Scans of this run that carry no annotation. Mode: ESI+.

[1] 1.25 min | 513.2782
[513.2773, 999] [401.1978, 116] [400.1941, 537] [383.1667, 48] [366.1403, 74] [365.1581, 61] [286.1504, 143] [268.1401, 107] [251.1156, 71] [229.1229, 60] [227.1162, 40] [209.0910, 74] [208.1103, 47] [115.0888, 46]

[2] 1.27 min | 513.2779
[513.2783, 999] [401.2018, 212] [400.1944, 747] [383.1644, 114] [366.1460, 109] [349.1323, 46] [320.1302, 45] [287.1526, 56] [286.1484, 118] [268.1420, 168] [255.1126, 44] [251.1139, 78] [246.1459, 86] [240.1458, 99] [229.1165, 39] [209.0937, 91]

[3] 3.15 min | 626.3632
[626.3632, 161] [624.0342, 324] [623.0319, 999] [622.0314, 69] [541.0097, 121]

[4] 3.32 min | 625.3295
[623.0320, 250] [622.0288, 999] [540.0052, 132] [477.9889, 46]

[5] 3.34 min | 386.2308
[357.2429, 73] [356.2415, 490] [314.2018, 124] [313.1984, 620] [312.2121, 143] [296.1735, 173] [286.2050, 86] [285.2051, 672] [268.1772, 51] [253.1632, 69] [233.1486, 45] [215.1320, 132] [214.1306, 799] [198.1091, 80] [197.1036, 999] [185.1273, 67] [172.1077, 62] [169.1325, 133] [162.1130, 40] [155.0814, 61] [140.0827, 59] [132.1006, 86] [104.0534, 147] [86.0951, 61] [72.0812, 43] [70.0660, 84]

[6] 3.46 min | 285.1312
[285.1317, 999] [201.0530, 147] [143.0476, 46]

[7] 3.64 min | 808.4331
[729.4030, 580] [691.3529, 850] [578.2680, 482] [572.8276, 300] [572.3298, 501] [567.7905, 276] [476.7405, 339] [476.2370, 999] [448.2308, 435] [428.2138, 380] [427.7122, 695] [426.2362, 435] [413.7220, 332] [365.2069, 371] [332.1821, 436] [298.1756, 305] [282.1809, 413] [280.1667, 745] [252.1078, 360] [230.1107, 456] [211.1434, 519] [205.1186, 534] [197.1310, 347] [183.1486, 410] [169.1344, 521] [136.0767, 567] [110.0717, 418] [101.0699, 397]

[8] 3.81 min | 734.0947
[682.8782, 169] [682.3778, 194] [663.3732, 225] [564.3166, 396] [553.3188, 224] [552.3162, 590] [453.2460, 589] [436.2313, 175] [425.2607, 179] [414.2354, 511] [354.1747, 999] [332.1972, 267] [326.1850, 166] [325.1898, 214] [310.2141, 399] [233.1328, 165] [226.1179, 594] [218.1143, 407] [213.1592, 616] [211.1441, 275] [201.0863, 426] [200.1037, 558] [198.1236, 198] [197.1302, 298] [185.1651, 704] [183.1488, 421] [169.1331, 273] [101.0719, 366]

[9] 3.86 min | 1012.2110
[987.0170, 250] [816.9438, 261] [783.4113, 477] [782.9083, 451] [764.4091, 344] [763.4074, 593] [735.9105, 600] [735.4089, 696] [729.3983, 282] [711.4033, 274] [701.8771, 380] [701.3776, 351] [687.3791, 252] [645.3335, 324] [644.8343, 547] [598.3237, 342] [567.2843, 282] [523.2963, 517] [522.7983, 557] [485.2374, 780] [426.2361, 462] [372.1521, 892] [365.2077, 273] [298.1761, 337] [280.1637, 292] [243.1087, 999] [169.1333, 289] [136.0774, 264]

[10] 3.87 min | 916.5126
[780.4212, 77] [697.3713, 50] [555.3126, 53] [436.2563, 69] [355.2327, 74] [346.1817, 179] [345.1770, 999] [328.1495, 63] [327.1655, 63] [248.1232, 67] [226.1189, 300] [198.1239, 65] [183.1491, 41]

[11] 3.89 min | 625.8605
[624.0336, 181] [623.0318, 999] [622.0297, 411] [541.0082, 80] [540.0076, 77] [354.1765, 51] [261.1239, 44] [233.1302, 64] [116.0701, 57]

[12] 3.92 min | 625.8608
[624.0336, 167] [623.0321, 999] [622.0291, 423] [541.0074, 90] [540.0064, 90] [477.9911, 41]

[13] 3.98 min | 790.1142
[790.1149, 999] [770.4659, 190] [753.4424, 271] [725.4513, 151] [641.3792, 164] [640.8842, 247] [640.3755, 416] [626.8842, 144] [626.3832, 163] [583.8387, 147] [583.3627, 159] [582.3621, 454] [545.2945, 152] [544.7917, 151] [507.2233, 440] [485.2935, 164] [484.7918, 339] [475.7891, 195] [444.2399, 167] [339.2024, 259] [245.1683, 134] [245.1284, 181] [244.1659, 891] [226.1202, 333] [217.1343, 209] [199.1091, 164] [181.0968, 145] [129.1031, 443]

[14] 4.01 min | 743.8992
[743.9004, 170] [732.3372, 179] [583.3682, 107] [582.3600, 349] [544.7951, 118] [508.2283, 92] [507.2227, 354] [399.2251, 295] [382.2162, 90] [381.2133, 475] [371.2313, 208] [353.2179, 98] [341.1512, 92] [339.2039, 201] [287.1415, 98] [286.1405, 999] [269.1325, 117] [268.1293, 876] [245.1304, 129] [244.1666, 330] [242.1163, 86] [226.1184, 230] [224.1050, 79] [217.1336, 99] [199.1063, 90] [185.0919, 336] [181.0968, 88] [157.0986, 147]

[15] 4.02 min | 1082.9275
[1082.9299, 581] [1052.5670, 446] [1052.0654, 428] [938.5181, 378] [863.4777, 526] [862.4791, 858] [839.9494, 683] [839.4474, 857] [785.4434, 891] [784.9410, 862] [758.4217, 557] [757.9173, 470] [729.4077, 380] [711.4092, 699] [701.8792, 379] [701.3780, 521] [598.3190, 628] [572.8291, 621] [572.3289, 804] [485.2358, 906] [448.2314, 412] [426.2347, 999] [415.2537, 485] [356.1931, 562] [298.1786, 495] [280.1642, 403] [197.1284, 427] [169.1345, 380]

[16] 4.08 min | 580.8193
[494.2401, 226] [478.2762, 61] [476.2276, 74] [472.2047, 163] [466.2437, 119] [449.2152, 60] [427.1774, 51] [418.2159, 53] [376.1960, 56] [365.1915, 134] [358.1600, 175] [251.1512, 162] [244.0948, 149] [229.1546, 80] [229.1170, 292] [226.0830, 52] [223.1544, 149] [216.0942, 58] [211.1438, 103] [202.1275, 78] [201.1236, 999] [183.1508, 178] [183.1132, 75] [156.1010, 56] [116.0699, 797] [110.0708, 333] [86.0991, 51] [70.0641, 61]

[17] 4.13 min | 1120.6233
[1120.6229, 786] [897.0024, 336] [896.4971, 725] [895.9948, 685] [866.4725, 342] [863.4816, 336] [862.4783, 743] [824.4935, 370] [815.4639, 340] [814.9602, 531] [814.4642, 490] [785.9460, 611] [785.4456, 773] [784.9430, 999] [758.4208, 406] [757.9211, 307] [711.4073, 531] [598.3232, 578] [572.8339, 503] [572.3293, 626] [485.2365, 362] [448.2313, 352] [426.2323, 527] [408.2225, 366] [341.2177, 507] [298.1735, 328] [227.1757, 414] [199.1786, 528]

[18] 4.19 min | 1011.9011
[999.0633, 63] [947.5378, 61] [946.5375, 78] [774.4238, 67] [773.9301, 103] [773.4279, 91] [744.4240, 88] [737.9075, 72] [688.8823, 84] [688.3856, 276] [687.8827, 699] [687.3829, 999] [624.3728, 103] [601.3219, 124] [600.3165, 408] [583.2955, 69] [572.3209, 98] [511.2840, 140] [501.2439, 210] [469.2699, 112] [436.2538, 219] [373.1900, 88] [327.1636, 94] [323.1718, 141] [309.1544, 76] [257.1252, 80] [244.1654, 122] [226.1172, 203]

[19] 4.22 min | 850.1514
[825.4247, 67] [697.3686, 94] [638.8631, 73] [624.3721, 254] [598.3006, 62] [596.3752, 69] [512.3045, 73] [511.2881, 165] [440.2545, 100] [439.2383, 290] [438.2352, 999] [436.2545, 153] [356.2397, 60] [355.2356, 110] [341.1820, 152] [327.1649, 87] [323.1705, 365] [309.1560, 90] [227.1755, 67] [227.1051, 106] [226.1193, 396] [212.1411, 60] [199.1821, 81] [198.1251, 75] [183.1505, 132] [116.0709, 108] [115.0851, 62] [101.0703, 78]

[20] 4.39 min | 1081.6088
[933.5165, 260] [863.4817, 212] [862.4772, 419] [785.4423, 281] [784.9402, 309] [781.4525, 277] [780.9401, 230] [729.3998, 226] [595.3735, 219] [572.8313, 411] [572.3278, 668] [539.3334, 319] [538.8309, 654] [482.7882, 359] [482.2918, 641] [455.2711, 368] [426.2407, 618] [425.7470, 999] [408.2196, 217] [390.2293, 408] [298.1722, 245] [280.1647, 401] [230.1125, 240] [205.1171, 376] [197.1284, 394] [183.1497, 261] [169.1332, 359] [86.0972, 223]

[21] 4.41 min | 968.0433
[965.0245, 401] [964.5220, 606] [906.9923, 355] [763.4089, 557] [729.4056, 452] [721.4607, 408] [659.8872, 313] [608.3755, 342] [603.8494, 287] [603.3486, 456] [523.2963, 457] [522.7949, 845] [507.2234, 426] [495.2927, 319] [448.2308, 308] [426.2356, 464] [396.2232, 322] [341.1823, 352] [339.2033, 450] [325.1858, 333] [298.1765, 305] [280.1663, 513] [230.1124, 326] [226.1183, 999] [197.1291, 609] [183.1498, 306] [169.1329, 540] [136.0753, 437]

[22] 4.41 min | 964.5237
[964.5251, 999] [907.4916, 316] [906.9906, 509] [906.4893, 509] [850.4500, 330] [849.9495, 453] [763.4088, 489] [729.4049, 370] [721.4590, 328] [603.3483, 369] [523.2961, 416] [522.7948, 645] [507.2227, 525] [495.2926, 280] [454.2648, 397] [426.2344, 388] [396.2239, 270] [365.2057, 262] [339.2032, 550] [328.1709, 303] [325.1851, 273] [298.1743, 279] [280.1660, 364] [230.1132, 285] [226.1184, 913] [197.1289, 553] [169.1343, 438] [136.0750, 360]

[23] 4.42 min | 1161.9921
[1059.6132, 113] [1056.1115, 164] [1055.6028, 128] [1052.6042, 227] [1051.6019, 310] [1000.5761, 116] [1000.0695, 249] [999.5585, 187] [999.0570, 194] [744.4269, 118] [743.9225, 129] [697.3724, 192] [688.8915, 102] [688.3839, 471] [687.8846, 682] [687.3817, 999] [624.3651, 277] [511.2859, 527] [469.2783, 240] [452.2528, 111] [440.2510, 200] [436.2610, 214] [355.2344, 227] [339.1671, 100] [327.1667, 259] [244.1676, 116] [226.1177, 404] [183.1483, 100]

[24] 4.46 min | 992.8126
[948.5192, 387] [862.4781, 615] [729.4030, 562] [721.4636, 468] [659.8878, 367] [622.3932, 355] [608.3752, 436] [603.8489, 401] [603.3461, 599] [572.8320, 667] [572.3300, 999] [509.3081, 520] [495.2923, 394] [448.2298, 393] [426.2347, 715] [396.2241, 679] [365.2071, 370] [325.1878, 756] [298.1772, 434] [282.1822, 364] [280.1658, 741] [230.1128, 377] [211.1443, 438] [205.1179, 688] [197.1286, 914] [183.1494, 450] [169.1335, 823] [136.0755, 593]

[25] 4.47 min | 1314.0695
[1314.0719, 405] [1258.0347, 221] [1257.7075, 337] [1257.3679, 410] [1257.0306, 428] [1256.6952, 261] [1044.5796, 255] [905.5828, 286] [792.4946, 396] [764.4100, 245] [763.4074, 456] [735.9068, 186] [735.4764, 187] [735.4106, 248] [679.4153, 375] [622.3937, 576] [567.3312, 179] [566.3304, 405] [509.3069, 603] [495.2932, 200] [397.2270, 201] [396.2243, 972] [367.2337, 218] [325.1862, 999] [268.1649, 233] [197.1282, 235] [169.1331, 358] [143.1165, 220]

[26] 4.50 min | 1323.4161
[1323.4169, 999] [1154.6304, 106] [862.4719, 263] [834.5501, 169] [735.4797, 106] [721.4565, 326] [666.3535, 127] [623.3920, 107] [622.3938, 159] [609.3794, 114] [608.3777, 446] [580.3815, 106] [529.2987, 108] [509.3084, 295] [495.2910, 483] [424.2553, 299] [415.2559, 107] [397.2312, 126] [396.2254, 302] [341.1831, 110] [325.1874, 392] [313.1917, 107] [296.1988, 186] [274.0923, 205] [211.1440, 152] [204.0859, 139] [197.1276, 434] [169.1344, 224]

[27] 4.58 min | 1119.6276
[1059.6161, 54] [1056.1127, 56] [1052.5974, 115] [1051.5984, 233] [999.5638, 54] [906.4894, 104] [905.4861, 205] [888.4821, 68] [887.4792, 177] [719.3885, 72] [697.3691, 57] [624.3707, 145] [533.3110, 102] [512.2902, 69] [511.2863, 198] [440.2521, 74] [436.2557, 94] [422.2393, 54] [355.2343, 54] [342.1849, 209] [341.1821, 999] [327.1666, 119] [323.1700, 112] [309.1560, 58] [227.1222, 76] [226.1190, 677] [198.1249, 92] [183.1474, 57]

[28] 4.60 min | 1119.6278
[1052.5955, 109] [1051.5951, 200] [999.5622, 55] [999.0726, 51] [906.4891, 93] [905.4891, 173] [888.4834, 64] [887.4760, 125] [719.3854, 69] [697.3748, 56] [696.4075, 48] [624.3724, 165] [533.3090, 70] [512.2899, 51] [511.2870, 160] [440.2502, 109] [436.2557, 81] [422.2439, 52] [355.2352, 84] [342.1855, 165] [341.1825, 999] [327.1668, 83] [323.1718, 163] [309.1549, 86] [227.1187, 88] [226.1189, 801] [198.1238, 85] [183.1506, 63]

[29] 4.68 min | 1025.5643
[905.4888, 53] [890.5277, 81] [890.0212, 91] [889.5256, 88] [780.4240, 84] [604.3346, 57] [572.3287, 57] [555.3154, 75] [453.2443, 54] [437.2569, 64] [436.2568, 215] [408.2642, 69] [354.1788, 157] [346.1808, 257] [345.1776, 999] [327.1639, 68] [325.1812, 67] [323.1702, 90] [298.1773, 50] [248.1253, 57] [227.1224, 80] [226.1195, 505] [211.1416, 104] [198.1269, 81] [197.1313, 84] [183.1499, 132] [169.1340, 57] [101.0700, 96]

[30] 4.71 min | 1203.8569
[1144.6533, 455] [1143.6506, 531] [863.4791, 297] [862.4713, 386] [784.9505, 265] [572.8305, 262] [572.3284, 666] [552.3135, 550] [465.3077, 317] [453.2485, 488] [436.2447, 398] [426.2322, 339] [415.2533, 248] [354.1792, 710] [352.2221, 507] [339.1954, 325] [323.1732, 261] [311.1978, 564] [298.1732, 233] [293.1866, 244] [280.1654, 252] [255.1697, 999] [227.1745, 768] [226.1181, 535] [211.1445, 335] [205.1181, 292] [183.1480, 570] [114.0921, 271]

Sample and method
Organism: Homo sapiens
Acquired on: maXis
Study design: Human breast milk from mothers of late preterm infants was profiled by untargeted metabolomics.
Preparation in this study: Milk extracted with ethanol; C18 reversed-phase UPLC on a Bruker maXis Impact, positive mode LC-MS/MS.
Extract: ethanol
Method: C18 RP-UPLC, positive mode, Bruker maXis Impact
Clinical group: healthy
Material: breast milk
